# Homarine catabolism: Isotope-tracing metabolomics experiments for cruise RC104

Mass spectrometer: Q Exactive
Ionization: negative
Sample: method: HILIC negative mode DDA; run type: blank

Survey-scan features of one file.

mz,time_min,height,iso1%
97.0645,2.39,1.6e4,-
257.1027,2.39,1.6e4,-
153.0182,2.39,1.6e4,-
151.0390,2.39,1.6e4,-
141.0181,2.39,1.5e4,-
175.0014,2.39,1.4e4,-
141.0545,2.39,1.4e4,-
169.0131,2.39,1.3e4,-
113.0231,2.39,1.3e4,-
87.0074,2.39,1.2e4,-
211.0605,2.39,1.2e4,-
245.0661,2.41,7.7e4,-
211.2786,2.41,4.2e4,-
212.0186,2.41,2.6e4,-
177.0183,2.41,2.5e4,-
159.0659,2.41,2.5e4,-
188.0919,2.41,2.0e4,-
96.9343,2.41,1.4e4,-
155.0702,2.41,1.3e4,-
145.0507,2.44,6.2e4,-
134.0347,2.44,4.8e4,-
148.0505,2.44,4.6e4,-
133.0507,2.44,4.4e4,-
121.0507,2.44,4.3e4,-
110.0347,2.44,4.2e4,-
65.9972,2.44,4.2e4,-
66.0084,2.44,3.1e4,-
108.0191,2.44,2.6e4,-
100.0390,2.44,2.4e4,-
140.0453,2.44,1.8e4,-
204.1235,2.44,1.6e4,-
96.9104,2.44,1.6e4,-
149.0457,2.44,1.6e4,-
162.0774,2.44,1.5e4,-
165.0770,2.44,1.3e4,-
74.9924,2.46,6.7e4,-
212.1226,2.46,1.8e4,-
310.8773,2.46,1.7e4,-
76.9900,2.46,1.5e4,-
186.1126,2.46,1.5e4,-
95.9843,2.46,1.4e4,-
123.9008,2.50,5.7e4,-
180.9571,2.50,3.3e4,-
118.9407,2.50,1.8e4,-
170.0812,2.50,1.3e4,-
105.9346,2.53,3.8e4,-
246.9292,2.53,3.1e4,-
156.9420,2.53,2.6e4,-
128.0340,2.53,1.3e4,-
312.9011,2.53,1.2e4,-
98.9544,2.55,6.4e4,-
61.0164,2.55,5.4e4,-
150.0662,2.55,4.2e4,-
163.0615,2.55,3.5e4,-
250.0362,2.55,1.6e4,-
215.0819,2.55,1.5e4,-
113.0343,2.55,1.2e4,-
122.0316,2.55,1.1e4,-
96.9870,2.55,1.1e4,-
116.0240,2.55,1.1e4,-
170.9958,2.55,1.1e4,-
146.0713,2.57,2.5e4,-
159.0665,2.57,2.4e4,-
198.0778,2.57,1.5e4,-
121.0394,2.57,1.5e4,-
114.9004,2.57,1.4e4,-
211.7863,2.57,1.3e4,-
337.3299,2.57,1.1e4,-
107.0367,2.57,1.1e4,-
135.0347,2.57,1.0e4,-
212.0171,2.59,3.5e4,-
107.9328,2.59,2.4e4,-
222.9141,2.59,1.4e4,-
312.0107,2.59,1.3e4,-
132.8666,2.59,1.2e4,-
212.8740,2.61,4.4e4,-
189.0171,2.64,1.8e4,-
212.0251,2.64,1.7e4,-
216.0759,2.64,1.2e4,-
76.9900,2.64,1.2e4,-
98.9653,2.66,2.1e4,-
125.8978,2.66,1.6e4,-
182.9304,2.66,1.4e4,-
75.9932,2.66,1.3e4,-
61.0169,2.68,5.3e4,-
157.0107,2.68,1.4e4,-
95.9843,2.68,1.2e4,-
162.9018,2.70,1.2e4,-
158.9335,2.72,1.2e4,-
114.9350,2.72,1.1e4,-
98.9655,2.75,2.2e4,-
115.0055,2.75,1.6e4,-
185.0446,2.75,1.3e4,-
211.0663,2.77,1.3e4,-
61.0201,2.77,1.2e4,-
211.2792,2.79,3.8e4,-
143.9145,2.79,2.4e4,-
142.9563,2.79,1.7e4,-
154.9975,2.79,1.3e4,-
178.9331,2.79,1.1e4,-
99.9244,2.81,3.6e4,-
145.9824,2.81,1.1e4,-
94.0285,2.83,2.0e4,-
145.9696,2.83,1.1e4,-
82.0285,2.86,8.0e4,-
136.0504,2.86,6.6e4,-
150.0661,2.86,4.5e4,-
157.0509,2.86,3.5e4,-
95.0601,2.86,1.2e4,-
94.9124,2.86,1.2e4,-
135.0551,2.86,1.1e4,-
152.9852,2.88,4.7e4,-
107.9219,2.88,3.0e4,-
61.0266,2.88,1.3e4,-
141.0002,2.90,7.2e4,-
61.0043,2.90,1.8e4,-
207.9442,2.90,1.6e4,-
211.7862,2.90,1.1e4,-
127.0024,2.93,2.5e4,-
135.0346,2.93,1.3e4,-
120.0554,2.95,7.4e4,-
211.2785,2.95,5.2e4,-
148.0505,2.95,4.1e4,-
162.0662,2.95,2.4e4,-
112.9843,2.95,2.0e4,-
350.8695,2.95,1.5e4,-
119.0602,2.95,1.4e4,-
160.9532,2.95,1.2e4,-
117.0908,2.95,1.1e4,-
130.0398,2.97,7.7e4,-
61.0167,2.97,7.6e4,-
123.0551,2.97,5.6e4,-
133.0508,2.97,5.6e4,-
131.0351,2.97,5.5e4,-
118.0397,2.97,5.2e4,-
121.0506,2.97,5.2e4,-
124.0504,2.97,4.3e4,-
107.0237,2.97,4.2e4,-
147.0665,2.97,4.1e4,-
122.0347,2.97,3.7e4,-
171.0664,2.97,3.5e4,-
212.0175,2.97,3.5e4,-
95.0237,2.97,3.5e4,-
114.0183,2.97,2.6e4,-
93.0081,2.97,2.4e4,-
116.0241,2.97,1.7e4,-
202.0725,2.97,1.2e4,-
156.9953,2.99,2.0e4,-
74.0234,2.99,1.9e4,-
195.9050,2.99,1.9e4,-
87.0074,2.99,1.3e4,-
185.0446,2.99,1.3e4,-
149.0596,2.99,1.2e4,-
158.9335,2.99,1.2e4,-
126.9859,3.01,2.0e4,-
61.0028,3.01,1.6e4,-
265.1570,3.01,1.6e4,-
61.0145,3.01,1.2e4,-
123.6511,3.03,1.2e4,-
212.1159,3.03,1.1e4,-
145.0506,3.05,5.2e4,-
212.2360,3.05,3.8e4,-
134.8934,3.05,2.9e4,-
73.0281,3.07,3.1e4,-
212.8743,3.10,5.2e4,-
158.9553,3.10,1.9e4,-
178.9020,3.10,1.6e4,-
125.9935,3.10,1.1e4,-
65.0132,3.14,7.8e4,-
111.0550,3.14,5.8e4,-
68.0128,3.14,4.6e4,-
76.9867,3.14,3.3e4,-
135.0664,3.14,2.5e4,-
127.0500,3.14,1.5e4,-
170.0812,3.14,1.0e4,-
114.9327,3.16,4.1e4,-
211.9112,3.16,4.1e4,-
88.0390,3.16,3.8e4,-
117.0544,3.16,1.8e4,-
123.0187,3.16,1.5e4,-
101.0343,3.16,1.3e4,-
244.8741,3.18,1.5e4,-
277.1442,3.18,1.2e4,-
157.0859,3.21,1.1e4,-
111.0550,3.23,4.9e4,-
133.9904,3.23,4.0e4,-
99.9244,3.23,3.7e4,-
118.9256,3.23,2.6e4,-
113.0343,3.23,2.0e4,-
236.1242,3.25,1.6e4,-
297.1525,3.25,1.4e4,-
211.7867,3.25,1.3e4,-
141.0001,3.29,6.4e4,-
138.9093,3.29,2.0e4,-
130.0398,3.31,7.0e4,-
133.0507,3.31,6.3e4,-
131.0350,3.31,5.5e4,-
157.0508,3.31,4.4e4,-
122.0345,3.31,4.2e4,-
108.0554,3.31,3.8e4,-
175.0614,3.31,3.1e4,-
189.0770,3.31,3.0e4,-
146.0712,3.31,2.6e4,-
144.0555,3.31,2.6e4,-
110.0427,3.31,1.8e4,-
133.9905,3.34,4.8e4,-
147.0664,3.36,3.2e4,-
119.0602,3.36,1.4e4,-
337.3301,3.36,1.2e4,-
212.0254,3.39,1.8e4,-
103.9976,3.39,1.5e4,-
61.0256,3.42,1.9e4,-
153.0182,3.44,2.6e4,-
121.0394,3.44,1.6e4,-
116.0241,3.44,1.3e4,-
121.0507,3.47,5.4e4,-
74.9924,3.47,4.9e4,-
143.0338,3.47,3.1e4,-
234.0693,3.49,4.2e4,-
154.9463,3.49,1.5e4,-
215.0552,3.51,4.6e4,-
61.0359,3.51,4.2e4,-
96.9104,3.51,1.9e4,-
107.9328,3.51,1.7e4,-
109.0282,3.51,1.4e4,-
212.3612,3.51,1.3e4,-
265.1570,3.54,1.8e4,-
61.0140,3.56,1.7e4,-
76.9900,3.56,1.5e4,-
136.9902,3.60,4.3e4,-
212.2382,3.60,2.1e4,-
141.0002,3.64,7.8e4,-
173.0446,3.64,2.6e4,-
61.0036,3.66,1.7e4,-
145.0508,3.69,6.9e4,-
283.6357,3.69,4.8e4,-
211.9113,3.69,4.1e4,-
212.1227,3.69,2.4e4,-
61.0071,3.69,1.7e4,-
289.0926,3.69,1.6e4,-
191.0551,3.69,1.0e4,-
130.0398,3.70,5.0e4,-
121.0507,3.70,5.0e4,-
211.2781,3.70,4.3e4,-
147.0665,3.70,3.8e4,-
186.0776,3.70,3.3e4,-
145.0131,3.70,2.3e4,-
156.0556,3.70,1.6e4,-
189.0771,3.70,1.6e4,-
133.0395,3.70,1.4e4,-
165.0771,3.70,1.3e4,-
200.0932,3.70,1.3e4,-
212.0173,3.72,5.7e4,-
93.0445,3.72,5.0e4,-
215.0819,3.72,2.2e4,-
162.0774,3.72,1.6e4,-
84.0190,3.72,1.5e4,-
94.0285,3.72,1.5e4,-
190.9803,3.72,1.5e4,-
123.6775,3.72,1.3e4,-
160.0505,3.72,1.2e4,-
99.0186,3.75,8.0e4,-
134.0347,3.75,7.9e4,-
148.0505,3.75,6.8e4,-
68.0128,3.75,6.4e4,-
110.0347,3.75,6.2e4,-
86.0234,3.75,6.1e4,-
131.0350,3.75,5.9e4,-
118.0398,3.75,5.5e4,-
122.0346,3.75,5.2e4,-
65.9972,3.75,4.5e4,-
107.0237,3.75,4.1e4,-
95.0237,3.75,4.1e4,-
97.0394,3.75,4.0e4,-
138.0661,3.75,3.8e4,-
134.0711,3.75,3.7e4,-
114.0184,3.75,3.6e4,-
159.0665,3.75,3.5e4,-
93.0081,3.75,3.4e4,-
66.0084,3.75,3.2e4,-
144.0555,3.75,3.2e4,-
175.0616,3.75,3.1e4,-
125.0344,3.75,2.9e4,-
162.0662,3.75,2.8e4,-
100.0391,3.75,2.7e4,-
121.0394,3.75,2.6e4,-
108.0190,3.75,2.5e4,-
149.0458,3.75,2.2e4,-
111.0187,3.75,2.2e4,-
173.0823,3.75,2.0e4,-
161.0822,3.75,1.9e4,-
172.0618,3.75,1.7e4,-
116.0241,3.75,1.7e4,-
61.0202,3.75,1.7e4,-
113.0343,3.75,1.5e4,-
194.9388,3.75,1.4e4,-
182.9304,3.75,1.4e4,-
136.0504,3.77,7.4e4,-
133.0507,3.77,5.8e4,-
150.0661,3.77,5.1e4,-
157.0509,3.77,4.1e4,-
124.0503,3.77,3.9e4,-
212.1324,3.77,3.7e4,-
108.0554,3.77,3.6e4,-
76.9867,3.77,3.6e4,-
171.0665,3.77,3.2e4,-
96.0554,3.77,3.1e4,-
177.0772,3.77,2.8e4,-
135.0664,3.77,2.2e4,-
119.0602,3.77,2.0e4,-
61.0037,3.77,2.0e4,-
104.0240,3.77,1.8e4,-
250.0362,3.77,1.5e4,-
212.8742,3.79,7.3e4,-
163.0615,3.79,4.1e4,-
150.9876,3.79,2.8e4,-
61.0025,3.79,2.2e4,-
236.1242,3.79,2.2e4,-
355.1868,3.79,1.2e4,-
121.0281,3.81,3.1e4,-
212.0257,3.81,2.3e4,-
211.7861,3.81,2.0e4,-
115.0055,3.84,1.4e4,-
138.9093,3.86,1.4e4,-
71.0125,3.86,1.4e4,-
123.6548,3.86,1.3e4,-
216.0756,3.88,1.5e4,-
212.1100,3.88,1.3e4,-
171.1017,3.88,1.2e4,-
95.9842,3.88,1.1e4,-
61.0360,3.90,4.3e4,-
212.3618,3.90,1.6e4,-
158.9552,3.90,1.4e4,-
167.0566,3.92,3.7e4,-
121.0282,3.92,2.7e4,-
157.0107,3.92,1.3e4,-
212.1306,3.94,4.5e4,-
125.8990,3.94,1.7e4,-
211.0663,3.94,1.5e4,-
74.0234,3.94,1.5e4,-
157.0859,3.94,1.4e4,-
294.1788,3.94,1.4e4,-
96.9343,3.97,1.6e4,-
117.0907,3.97,1.2e4,-
177.0772,3.99,1.4e4,-
135.0664,3.99,1.2e4,-
61.1150,4.03,7.1e4,-
160.9532,4.03,1.7e4,-
165.0548,4.03,1.7e4,-
156.9421,4.06,1.7e4,-
170.9956,4.06,1.5e4,-
195.9050,4.06,1.3e4,-
94.9851,4.06,1.2e4,-
101.0343,4.06,1.2e4,-
178.9019,4.06,1.1e4,-
101.0594,4.08,5.5e4,-
159.0288,4.08,2.2e4,-
123.0187,4.10,1.3e4,-
145.0508,4.12,8.0e4,-
121.0507,4.12,5.9e4,-
130.0398,4.12,5.8e4,-
182.9304,4.12,1.2e4,-
85.9982,4.12,1.1e4,-
125.8990,4.14,2.3e4,-
149.0597,4.14,1.5e4,-
250.0363,4.14,1.2e4,-
136.9902,4.16,1.0e4,-
155.0009,4.18,3.8e4,-
138.0185,4.18,2.7e4,-
103.0387,4.18,2.0e4,-
312.0108,4.18,1.3e4,-
98.9655,4.20,2.1e4,-
157.0105,4.20,1.4e4,-
213.0114,4.20,1.3e4,-
169.9278,4.20,1.2e4,-
61.0167,4.23,6.1e4,-
101.0594,4.23,5.2e4,-
117.0180,4.23,1.4e4,-
221.1538,4.25,5.7e4,-
154.9463,4.27,2.0e4,-
281.2481,4.27,1.9e4,-
160.0141,4.29,1.2e4,-
87.0074,4.33,6.2e4,-
135.0346,4.33,1.2e4,-
294.1788,4.33,1.1e4,-
172.9569,4.38,4.7e4,-
222.9140,4.38,1.3e4,-
207.1381,4.40,1.1e4,-
207.0867,4.40,1.1e4,-
95.9842,4.40,1.1e4,-
310.8772,4.42,1.5e4,-
143.0701,4.42,1.3e4,-
74.0234,4.44,1.2e4,-
123.6784,4.44,1.0e4,-
123.9007,4.47,4.0e4,-
212.0180,4.47,3.4e4,-
159.0665,4.47,2.5e4,-
108.0190,4.47,1.7e4,-
175.0616,4.47,1.5e4,-
162.0662,4.47,1.4e4,-
